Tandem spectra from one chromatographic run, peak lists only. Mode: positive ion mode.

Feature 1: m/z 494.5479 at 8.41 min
180.082 31
240.255 27
242.274 31
243.282 46
244.864 28
269.298 28
270.266 28
270.309 62
271.324 39
280.904 31
288.909 30
289.840 30
297.861 32
300.170 28
302.156 27
309.325 33
315.696 28
316.885 28
322.898 29
325.905 51
330.278 34
360.357 35
363.075 30
367.953 29
375.281 34
376.297 40
380.023 31
408.205 32
412.657 31
412.798 30
437.450 30
440.836 37
446.134 28
470.802 39
490.175 38
494.548 999

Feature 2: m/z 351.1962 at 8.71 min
147.025 62
151.071 58
158.882 54
165.083 59
172.951 75
188.058 48
222.040 81
223.079 75
224.067 75
225.067 68
248.086 62
250.836 58
251.073 999
252.076 281
253.077 64
261.092 74
262.080 68
265.093 54
277.117 71
282.882 52
291.081 51
293.122 67
294.126 302
294.839 71
295.129 113
307.137 52
309.237 51
321.661 82
324.850 71
333.278 48
336.043 68
342.138 64
349.146 63
349.179 72
349.227 55
351.195 788

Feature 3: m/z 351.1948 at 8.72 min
115.882 35
126.945 31
151.046 34
188.913 31
210.991 39
219.143 41
223.080 68
225.073 55
238.030 36
238.223 33
239.802 42
249.068 38
250.080 37
250.924 36
251.073 999
251.223 33
251.997 34
252.075 226
257.062 43
261.076 35
265.093 32
265.140 35
276.035 32
276.111 34
277.127 79
278.111 45
280.020 33
292.101 41
294.127 353
295.130 107
296.142 71
307.136 61
317.172 41
319.292 32
335.306 37
351.194 420

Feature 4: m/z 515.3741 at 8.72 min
144.055 60
150.885 58
185.106 54
186.101 70
213.156 61
238.094 51
276.147 77
292.904 52
294.685 58
299.746 60
321.001 70
337.914 94
349.187 64
350.885 60
357.040 97
362.219 60
392.796 55
413.126 52
450.800 70
486.832 58
494.967 68
512.256 68
512.797 55
515.373 999

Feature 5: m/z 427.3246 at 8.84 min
119.081 58
202.110 61
211.202 50
222.230 46
231.868 44
247.231 73
254.138 50
257.235 114
258.244 73
276.720 59
294.220 93
295.191 80
297.188 46
301.101 51
302.097 54
303.222 53
308.300 45
311.158 51
311.284 54
312.272 51
313.191 133
313.670 81
324.318 56
331.208 46
332.216 51
335.201 61
343.822 56
347.882 66
358.252 45
378.817 48
383.148 49
387.896 64
407.221 48
425.191 51
425.314 44
427.324 999

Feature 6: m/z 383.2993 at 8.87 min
101.076 66
111.845 65
133.941 60
142.146 54
149.999 66
221.918 72
272.061 60
279.208 55
286.295 102
288.016 64
295.185 249
296.182 53
296.289 65
299.184 55
302.703 54
312.321 76
313.109 50
313.148 53
313.190 160
314.188 58
315.200 84
330.256 61
331.206 131
331.320 48
332.206 76
376.732 89
381.250 54
383.301 999

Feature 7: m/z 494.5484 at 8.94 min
81.900 19
106.099 25
144.055 19
151.010 16
152.004 17
193.130 23
212.080 15
238.998 18
242.239 19
242.273 45
254.280 26
258.986 17
270.307 31
277.038 15
284.283 17
290.844 21
292.186 17
295.201 18
300.318 16
303.846 15
310.947 16
311.973 16
313.197 27
322.276 15
350.244 16
352.247 26
400.469 19
420.709 16
439.771 19
453.775 17
463.129 23
480.171 17
492.146 15
492.230 17
492.732 16
494.548 999

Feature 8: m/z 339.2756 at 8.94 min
56.889 74
159.136 75
169.140 85
198.127 85
204.093 65
236.990 85
239.063 79
242.980 72
254.100 89
257.237 180
258.241 84
276.216 80
277.200 92
282.765 87
285.215 90
287.210 67
294.217 254
294.723 84
295.186 287
297.184 82
301.205 155
303.227 92
303.723 63
307.183 87
312.237 87
312.726 80
313.191 307
314.203 112
322.301 90
326.128 87
329.779 82
331.209 219
332.210 110
337.102 67
337.218 68
339.275 999

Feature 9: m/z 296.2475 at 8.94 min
45.968 69
78.032 60
95.082 63
97.096 67
103.070 79
109.096 121
110.096 55
117.087 81
123.109 94
124.997 76
125.069 72
131.119 55
136.950 57
141.935 58
142.080 112
145.117 58
151.105 84
151.144 138
161.133 60
167.910 72
173.897 73
204.950 61
212.129 61
220.870 73
223.156 57
232.920 57
239.227 242
253.142 58
257.078 75
257.239 999
258.243 250
259.249 57
275.160 72
275.252 242
294.135 61
296.248 565

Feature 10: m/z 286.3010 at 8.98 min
66.091 17
89.996 20
102.087 18
103.113 18
118.006 17
120.948 20
128.103 17
133.953 21
158.080 18
162.988 17
168.830 16
181.811 17
182.190 16
184.881 17
186.053 15
204.861 17
212.761 17
223.129 18
225.108 15
227.224 18
251.006 19
251.896 14
252.902 15
253.317 15
257.867 16
259.865 15
269.295 15
280.794 18
282.306 16
284.284 292
286.301 999

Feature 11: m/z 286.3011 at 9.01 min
57.955 16
101.074 16
102.090 19
116.103 22
129.069 16
129.993 19
137.171 25
145.127 19
152.105 19
156.874 20
170.076 15
171.788 19
185.171 15
187.992 18
196.156 18
215.864 16
220.920 16
225.045 17
227.134 16
228.080 15
235.250 16
236.163 20
239.882 22
240.079 17
244.304 17
246.183 19
251.069 17
256.262 18
266.271 19
268.052 16
268.287 25
273.133 19
273.804 16
284.229 16
284.286 440
286.301 999

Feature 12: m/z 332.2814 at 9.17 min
58.071 62
91.049 67
109.098 71
149.130 60
161.062 87
174.911 55
198.177 62
209.183 60
217.940 74
230.089 55
268.730 71
272.972 50
290.705 67
290.878 80
299.133 72
302.152 54
308.310 53
317.276 54
330.777 62
332.282 999

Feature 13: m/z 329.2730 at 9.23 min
114.087 331
160.021 234
164.855 211
170.900 303
183.929 240
189.096 251
204.241 422
212.785 240
240.113 228
245.088 280
245.909 314
266.113 234
270.105 217
286.307 999
287.311 274
289.146 274
293.275 223
298.882 217
305.020 251
305.869 263
310.286 497
310.313 291
327.243 268
329.277 811

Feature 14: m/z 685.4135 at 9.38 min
60.040 31
103.945 33
149.035 34
167.058 31
177.124 35
220.931 53
223.067 35
235.956 38
240.906 40
268.991 35
270.924 36
272.975 41
274.971 43
300.877 50
310.877 31
311.281 83
337.248 33
343.822 36
354.087 31
359.014 32
392.835 31
398.222 33
424.869 33
426.797 31
446.874 33
461.755 36
495.791 33
504.515 36
511.184 32
524.344 38
626.661 42
668.248 34
681.437 48
683.395 38
683.904 45
685.413 999

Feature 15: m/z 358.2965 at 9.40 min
90.866 27
119.077 29
140.044 25
148.116 20
195.917 20
197.133 21
209.055 21
216.221 22
231.807 23
242.825 21
247.018 22
259.131 19
277.167 20
288.787 32
298.149 29
301.209 20
301.672 25
313.169 23
319.239 26
320.257 27
336.894 35
339.679 26
340.219 21
341.211 24
355.282 28
356.298 19
358.298 999

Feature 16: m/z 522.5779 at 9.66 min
130.115 61
210.968 65
224.911 73
233.109 70
243.281 65
256.880 49
264.117 58
270.269 53
271.150 54
271.310 54
282.316 55
283.170 53
283.729 55
284.291 60
286.296 62
309.283 55
338.862 49
341.339 51
349.116 49
356.672 64
374.826 80
380.457 55
383.277 69
432.233 68
452.246 54
464.487 49
464.522 57
465.511 51
472.755 55
477.240 53
505.235 74
507.551 50
511.292 47
519.611 58
520.539 84
522.577 999

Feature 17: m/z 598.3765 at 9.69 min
133.086 82
233.163 73
253.266 94
254.125 109
263.116 159
272.173 109
277.159 82
283.250 140
288.909 92
290.810 75
303.136 75
317.967 75
325.266 111
329.226 105
340.351 75
341.358 98
342.182 84
346.210 90
346.799 77
378.778 111
461.259 79
496.525 119
499.765 92
534.731 96
555.258 94
574.800 111
580.684 75
587.392 173
587.886 98
588.875 79
595.320 88
595.860 86
595.901 150
596.383 86
596.596 105
598.376 999

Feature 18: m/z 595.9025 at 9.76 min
158.955 189
193.105 231
221.142 242
232.128 347
257.094 226
263.117 174
264.110 226
298.864 184
311.288 195
335.747 258
340.335 200
342.896 226
421.227 205
439.738 205
482.516 184
486.700 200
492.531 258
494.529 147
496.531 526
497.561 226
532.056 263
562.867 216
575.043 258
587.379 263
587.899 189
592.871 258
593.305 205
593.362 184
593.897 231
595.905 999

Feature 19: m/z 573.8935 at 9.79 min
133.083 227
140.855 206
162.132 227
166.087 196
181.077 201
216.924 227
217.094 264
228.059 227
235.123 248
239.980 233
249.109 201
280.880 211
311.299 206
311.973 264
328.018 206
335.175 206
353.203 206
358.252 233
358.738 259
364.833 254
377.250 338
392.847 190
439.237 211
460.806 211
498.325 196
512.763 264
559.872 254
565.369 317
565.874 264
566.381 227
570.352 238
570.499 206
570.537 270
571.359 243
573.895 999

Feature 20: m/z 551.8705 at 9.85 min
194.027 354
228.143 354
240.224 459
243.179 379
253.954 354
254.134 370
265.967 322
276.137 387
288.926 370
294.922 290
295.317 322
298.166 306
311.274 330
358.262 354
380.776 411
402.288 338
417.225 354
417.709 322
418.739 459
472.106 322
493.537 290
506.475 483
506.542 346
533.839 330
541.393 435
543.351 999
543.861 491
544.361 298
549.541 306
550.326 330
551.877 644

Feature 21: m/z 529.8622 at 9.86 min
97.099 601
133.077 601
144.070 760
173.994 545
184.884 465
226.948 454
241.905 454
329.223 590
336.233 454
377.200 454
395.198 601
406.883 431
409.207 431
480.930 397
488.461 454
491.471 420
518.872 534
519.611 500
521.332 477
521.854 818
526.548 670
527.311 454
527.372 409
529.861 999

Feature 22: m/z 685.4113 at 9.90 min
149.040 57
189.891 54
311.298 60
329.244 53
333.807 53
345.311 79
349.183 57
355.071 73
358.291 67
359.293 66
394.249 57
430.080 73
475.282 56
475.312 54
497.250 54
532.336 50
532.826 46
533.012 51
533.604 61
533.844 53
539.912 54
540.315 76
541.847 56
606.444 57
607.479 106
670.771 86
682.247 57
682.450 54
683.384 40
683.652 101
685.410 999

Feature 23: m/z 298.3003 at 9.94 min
92.054 47
134.966 60
142.083 75
143.090 55
153.907 68
173.071 42
229.899 52
240.147 45
258.253 50
259.118 41
267.270 57
273.166 42
279.155 52
280.167 45
296.245 221
298.302 999

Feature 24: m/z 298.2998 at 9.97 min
105.125 51
110.948 40
111.114 31
135.974 48
142.081 80
150.902 45
182.150 39
219.166 36
242.897 36
253.057 36
253.970 40
255.122 41
257.239 51
296.249 185
298.299 999

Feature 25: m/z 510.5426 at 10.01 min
98.096 66
117.094 60
121.061 53
156.015 52
222.901 53
237.747 66
242.275 56
243.282 60
254.275 127
255.280 53
268.289 64
278.906 71
281.174 57
282.302 148
283.290 78
286.301 65
287.304 53
292.850 64
304.850 62
323.220 57
334.243 56
347.860 53
367.942 69
372.687 61
382.829 65
399.272 53
402.359 52
443.393 57
443.808 54
447.779 53
492.523 91
493.542 118
500.838 57
508.320 62
508.562 505
510.542 999

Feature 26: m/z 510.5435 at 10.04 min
211.217 48
239.180 61
254.283 57
262.996 65
271.300 61
282.307 136
286.313 43
287.810 47
296.317 58
319.822 61
324.337 48
338.371 78
396.782 44
400.282 48
409.207 67
428.220 68
441.125 48
449.263 63
464.513 37
465.505 43
466.265 43
478.772 49
493.533 48
499.845 56
500.406 49
508.564 381
510.543 999

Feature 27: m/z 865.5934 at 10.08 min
133.077 69
188.080 74
226.945 62
399.271 119
399.299 61
399.343 66
442.811 67
451.869 76
466.536 61
499.276 92
517.277 64
548.730 67
559.515 66
564.436 64
600.772 69
608.264 81
615.738 69
623.208 109
740.152 95
759.060 69
769.746 87
774.723 67
821.818 67
862.626 71
865.594 999

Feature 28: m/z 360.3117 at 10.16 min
55.046 30
81.916 21
94.925 23
103.052 21
109.011 22
115.044 26
120.082 23
123.115 25
126.139 22
137.132 21
144.876 24
150.123 18
158.957 18
201.873 23
214.224 22
226.941 22
239.221 21
240.226 43
260.160 25
261.928 22
267.959 34
288.125 21
325.736 25
330.759 18
340.711 19
357.804 20
358.212 19
360.311 999

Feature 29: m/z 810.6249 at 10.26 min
107.964 43
176.994 40
198.920 40
231.768 57
241.265 45
268.900 39
269.282 55
294.115 52
305.116 122
305.173 51
313.754 50
328.832 55
339.335 52
360.304 52
361.181 879
362.184 450
362.256 39
363.187 47
364.189 53
393.332 55
417.241 500
418.240 143
419.235 42
437.254 41
456.952 42
457.335 41
461.866 47
469.505 80
473.244 56
473.302 999
474.305 373
474.787 45
475.310 107
476.280 53
564.450 41
702.709 45

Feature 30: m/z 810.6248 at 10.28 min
173.032 35
199.810 37
238.903 35
264.133 27
265.172 36
283.847 32
287.206 36
298.713 35
305.122 195
307.132 34
335.343 32
360.310 27
361.182 789
361.301 32
362.184 171
363.189 29
399.303 28
417.241 414
418.051 35
418.248 138
419.242 36
421.260 28
433.243 29
467.164 39
469.495 33
470.506 28
471.181 37
473.301 999
474.306 259
475.306 65
476.323 27
476.402 29
495.291 37
639.702 31
745.593 31
799.571 33

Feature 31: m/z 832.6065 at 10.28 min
110.122 23
128.137 29
144.065 23
158.958 23
160.076 25
226.115 30
242.283 26
254.287 25
255.844 23
295.085 24
330.307 27
342.182 28
358.836 33
360.311 110
361.317 23
376.778 24
382.802 24
401.406 24
406.045 25
408.125 25
482.354 25
493.715 25
493.852 29
494.546 144
494.777 28
495.079 29
495.149 23
495.284 999
495.547 57
496.285 369
496.528 243
497.286 105
497.528 106
498.316 36
498.463 23
498.529 34

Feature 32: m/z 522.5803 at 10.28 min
186.962 68
189.135 141
193.969 61
226.250 76
234.094 64
241.259 78
254.239 63
261.063 70
270.311 75
284.279 75
286.296 66
297.339 92
298.115 76
335.146 71
357.312 78
357.810 89
361.306 83
362.183 57
366.142 61
376.068 89
433.241 70
434.263 71
459.325 70
464.333 80
464.503 89
465.516 56
488.093 70
501.230 68
506.520 70
520.555 108
522.582 999

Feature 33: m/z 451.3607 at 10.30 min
82.987 152
112.106 230
114.088 204
116.096 152
123.082 174
142.120 213
178.981 221
212.236 165
226.240 326
227.254 152
254.128 217
254.279 287
255.259 152
261.726 187
282.280 191
282.307 169
305.869 152
337.844 169
338.332 109
353.342 156
387.262 165
391.334 191
394.268 174
395.352 169
413.247 156
414.259 169
417.323 165
426.299 182
436.475 156
449.318 152
451.357 999

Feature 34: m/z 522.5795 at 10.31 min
132.075 45
133.086 49
157.908 46
182.037 53
205.044 45
214.218 52
240.258 65
256.293 43
266.074 45
267.882 46
268.291 85
270.312 48
279.079 41
283.314 50
284.303 46
298.328 46
323.860 58
340.303 53
357.796 46
357.838 56
360.332 59
376.276 41
384.068 43
433.380 41
436.466 42
436.509 52
439.275 60
464.497 62
465.234 42
479.258 43
495.029 91
508.322 45
519.271 52
520.283 41
520.362 53
522.578 999

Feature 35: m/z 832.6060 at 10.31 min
115.067 72
124.991 74
158.955 81
166.105 106
169.068 72
172.054 83
236.053 83
242.274 78
244.148 100
254.277 72
272.285 91
282.270 72
312.905 81
349.276 76
359.964 91
360.309 102
361.323 83
368.984 89
402.823 89
453.919 108
474.748 89
491.269 98
494.387 110
494.548 645
495.288 562
495.550 324
496.084 112
496.283 197
496.527 999
497.529 365
498.338 74
498.539 146
500.803 106
596.677 87
687.210 76
770.741 97

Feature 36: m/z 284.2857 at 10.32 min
58.081 9
86.080 7
89.105 7
95.123 7
96.994 8
97.066 7
113.154 10
120.917 7
128.058 7
152.144 8
171.796 8
174.136 7
175.001 10
178.965 8
193.163 7
197.016 8
202.190 7
209.865 8
222.895 7
227.110 7
233.839 7
237.171 8
243.269 7
243.924 8
249.948 7
252.263 10
264.842 7
265.717 11
266.276 16
284.285 999

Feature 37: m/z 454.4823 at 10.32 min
115.046 74
226.247 144
230.240 63
236.191 52
254.271 130
255.275 61
258.262 105
259.266 38
268.968 60
305.104 52
309.790 69
339.337 63
352.388 60
409.916 133
413.252 51
423.391 54
436.483 124
437.483 63
439.725 54
450.804 57
451.355 160
452.367 98
452.502 222
454.485 999

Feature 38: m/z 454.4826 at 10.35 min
97.098 62
150.126 60
155.958 55
226.247 255
238.020 93
240.262 49
240.916 99
250.086 55
254.277 208
255.205 56
255.284 58
258.273 60
259.288 58
260.285 52
268.286 56
282.768 62
311.347 62
337.983 58
339.315 60
341.122 56
360.319 136
373.790 53
380.430 63
387.187 71
387.838 65
413.246 59
422.936 56
424.046 53
434.906 142
436.470 161
437.472 99
451.336 50
452.290 55
452.382 59
452.506 451
454.481 999

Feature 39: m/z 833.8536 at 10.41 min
158.957 159
180.028 78
226.945 95
242.915 119
244.254 81
254.276 91
294.934 89
297.287 104
352.938 89
360.317 335
361.318 148
362.311 89
373.190 91
388.332 81
452.195 83
456.956 108
481.996 76
492.787 83
494.549 322
495.291 178
495.335 95
495.501 87
495.548 136
495.596 129
496.302 229
496.527 999
497.524 248
498.369 93
498.400 129
498.544 115
514.804 85
607.690 76
628.670 87
769.481 93
820.688 89
830.089 117

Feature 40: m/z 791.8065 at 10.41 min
91.938 54
215.093 57
225.960 82
226.251 78
227.257 64
243.928 79
254.281 57
280.230 67
327.067 82
331.668 72
403.226 55
451.352 57
453.529 72
454.483 999
454.959 54
455.286 54
455.483 219
455.558 67
456.485 106
457.229 75
494.542 96
495.543 85
526.142 57
539.357 63
649.317 58
668.669 63
727.810 60
735.443 64
787.992 78
789.475 55

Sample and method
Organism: Staphylococcus aureus
Acquired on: maXis
Preparation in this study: Ethyl acetate extraction of cultures; LC-MS on a maXis qTOF instrument.
Study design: Ethyl acetate extracts of a Pseudomonas aeruginosa cystic fibrosis isolate and Staphylococcus aureus JE2 or its agrC mutant were compared in monoculture and in pairwise interaction. The design asks how co-culture and the S. aureus agr system change the secreted metabolome.
Genotype: agrC mutant (S. aureus)
Treatment: monoculture
Extract: ethyl acetate
Dataset: Extractions of P. aeruginosa CF and S. aureus JE2 interactions
Accession: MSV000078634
